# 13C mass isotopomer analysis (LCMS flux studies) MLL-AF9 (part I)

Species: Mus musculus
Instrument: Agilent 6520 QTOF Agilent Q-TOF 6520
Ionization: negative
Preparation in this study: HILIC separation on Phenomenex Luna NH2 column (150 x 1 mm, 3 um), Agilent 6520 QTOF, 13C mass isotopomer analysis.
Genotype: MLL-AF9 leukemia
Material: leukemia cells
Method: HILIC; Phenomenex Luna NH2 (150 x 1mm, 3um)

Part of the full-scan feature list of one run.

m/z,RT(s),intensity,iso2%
892.592,1815,1.4e3,-
854.279,1817,1.4e3,41
892.252,1819,2.8e3,-
441.259,1819,2.3e3,-
949.217,1819,1.3e3,-
256.235,1820,1.3e3,-
765.548,1820,1.3e3,-
331.104,1820,1.2e3,-
581.077,1824,1.8e3,-
579.508,1824,1.5e3,-
852.512,1825,2.0e3,-
538.519,1826,1.4e3,-
271.154,1826,1.2e3,-
326.032,1828,1.6e3,-
211.078,1828,1.4e3,-
297.149,1828,1.3e3,-
681.492,1828,1.3e3,-
846.589,1829,2.3e3,-
321.076,1829,1.5e3,-
857.267,1830,1.3e3,82
905.303,1831,2.1e3,-
599.542,1831,1.7e3,-
903.304,1832,2.8e3,-
199.169,1832,1.3e3,-
289.059,1835,2.6e3,-
746.557,1835,1.6e3,-
329.091,1835,1.4e3,-
388.827,1835,1.2e3,-
798.548,1836,2.5e3,-
904.305,1836,2.3e3,-
891.251,1837,5.4e3,-
890.253,1837,4.8e3,-
781.480,1839,1.2e3,-
359.116,1841,2.4e3,-
479.173,1841,2.3e3,-
673.498,1842,3.9e3,-
443.238,1842,2.2e3,-
525.142,1842,1.6e3,-
303.232,1842,1.6e3,-
527.315,1842,1.5e3,-
680.572,1845,1.6e3,-
848.652,1847,2.2e3,-
321.073,1847,1.5e3,-
395.092,1847,1.4e3,-
516.152,1847,1.3e3,-
517.147,1848,1.4e3,-
852.523,1849,1.9e3,-
271.154,1849,1.3e3,-
129.091,1851,1.5e3,-
286.100,1851,1.2e3,-
864.594,1853,1.8e3,-
745.557,1854,4.6e3,-
407.155,1854,2.1e3,-
680.567,1854,1.9e3,-
780.477,1855,2.1e3,-
227.199,1855,1.5e3,-
848.647,1857,2.8e3,-
289.057,1857,2.5e3,-
463.326,1860,1.9e3,-
803.573,1860,1.2e3,-
345.089,1861,2.4e3,-
849.602,1862,4.8e3,-
561.319,1862,1.5e3,55
677.522,1863,1.4e3,-
325.182,1864,1.2e3,-
864.611,1865,1.4e3,-
676.499,1865,1.2e3,-
659.556,1866,1.3e3,-
586.514,1867,1.3e3,-
816.574,1867,1.3e3,-
657.572,1868,1.6e3,-
850.601,1870,2.7e3,-
211.078,1870,1.4e3,-
871.680,1870,1.2e3,-
863.649,1870,1.2e3,-
815.566,1871,2.5e3,-
674.508,1871,2.3e3,-
271.152,1871,1.3e3,-
854.510,1872,1.6e3,-
395.092,1872,1.2e3,-
525.319,1874,4.1e3,50
824.571,1876,2.6e3,-
441.271,1877,1.7e3,-
519.271,1877,1.7e3,-
814.562,1878,4.2e3,-
439.282,1878,1.9e3,-
389.304,1878,1.3e3,-
868.604,1879,1.7e3,-
516.282,1880,5.4e3,-
631.497,1880,1.5e3,-
542.469,1882,1.3e3,-
274.051,1884,1.6e3,-
445.227,1885,1.6e3,-
878.551,1885,1.4e3,-
660.569,1885,1.2e3,-
756.472,1886,1.6e3,-
852.511,1887,1.5e3,-
687.603,1887,1.2e3,-
601.232,1888,1.3e3,-
539.323,1889,1.8e3,-
877.590,1889,1.2e3,-
443.231,1890,2.1e3,-
854.504,1890,1.4e3,-
279.231,1890,1.4e3,-
752.533,1892,2.8e3,-
702.516,1892,2.4e3,-
321.075,1892,1.3e3,-
345.086,1894,2.3e3,-
753.536,1895,1.4e3,-
672.491,1897,1.3e3,-
326.035,1898,1.8e3,-
756.482,1898,1.3e3,-
854.513,1898,1.2e3,-
599.443,1899,2.4e3,-
754.540,1900,1.3e3,-
756.472,1901,1.5e3,-
863.645,1902,1.6e3,-
878.540,1902,1.5e3,-
751.545,1904,3.5e3,-
683.581,1905,1.8e3,-
802.561,1907,4.3e3,-
359.118,1907,1.8e3,-
878.528,1907,1.6e3,-
850.621,1907,1.3e3,-
729.530,1907,1.3e3,-
466.147,1908,2.2e3,-
657.567,1908,2.2e3,-
771.563,1908,1.9e3,-
1026.363,1909,4.5e3,-
676.502,1909,1.6e3,-
141.016,1909,1.4e3,-
330.079,1910,1.3e3,-
850.636,1912,1.3e3,-
776.556,1913,1.3e3,-
261.055,1915,1.7e3,-
715.181,1916,1.4e3,-
870.605,1916,1.4e3,-
878.539,1917,1.6e3,-
774.155,1917,1.3e3,-
632.506,1917,1.2e3,-
274.051,1918,2.1e3,-
211.078,1918,1.3e3,-
803.569,1919,2.4e3,-
227.200,1920,1.3e3,-
601.446,1921,1.2e3,-
289.058,1923,2.6e3,-
671.463,1924,1.4e3,-
660.567,1924,1.4e3,-
870.612,1924,1.4e3,-
863.652,1925,1.7e3,-
907.594,1925,1.4e3,-
271.098,1927,2.5e3,-
728.529,1927,2.4e3,-
193.053,1927,1.2e3,-
850.641,1928,1.5e3,-
727.538,1930,1.6e3,-
347.089,1930,1.3e3,-
702.594,1930,1.3e3,-
729.531,1930,1.2e3,-
659.547,1931,2.3e3,-
798.549,1931,1.2e3,-
665.295,1931,1.2e3,-
678.535,1932,1.5e3,-
871.670,1933,1.4e3,-
423.092,1935,1.3e3,-
726.536,1936,3.4e3,-
443.235,1936,2.9e3,-
580.079,1937,1.9e3,-
519.267,1937,1.5e3,-
326.033,1938,2.7e3,-
330.918,1939,2.0e3,-
880.524,1940,1.6e3,-
479.173,1940,1.4e3,-
517.148,1940,1.3e3,-
674.494,1940,1.2e3,-
793.558,1941,2.1e3,-
850.649,1941,1.4e3,-
659.547,1943,2.5e3,-
703.513,1943,2.1e3,-
445.228,1943,1.7e3,-
632.500,1945,1.4e3,-
516.152,1945,1.3e3,-
325.185,1946,1.3e3,-
870.617,1947,1.3e3,-
271.153,1947,1.3e3,-
679.534,1947,1.2e3,-
445.223,1948,1.3e3,41
678.544,1948,1.2e3,-
824.578,1949,1.9e3,-
293.176,1949,1.3e3,-
775.552,1950,1.9e3,-
444.238,1950,1.4e3,-
661.539,1950,1.2e3,-
519.274,1950,1.2e3,-
605.455,1951,1.5e3,-
634.489,1951,1.3e3,-
519.267,1952,1.6e3,-
659.548,1954,2.6e3,-
742.542,1954,1.3e3,-
661.532,1958,1.4e3,-
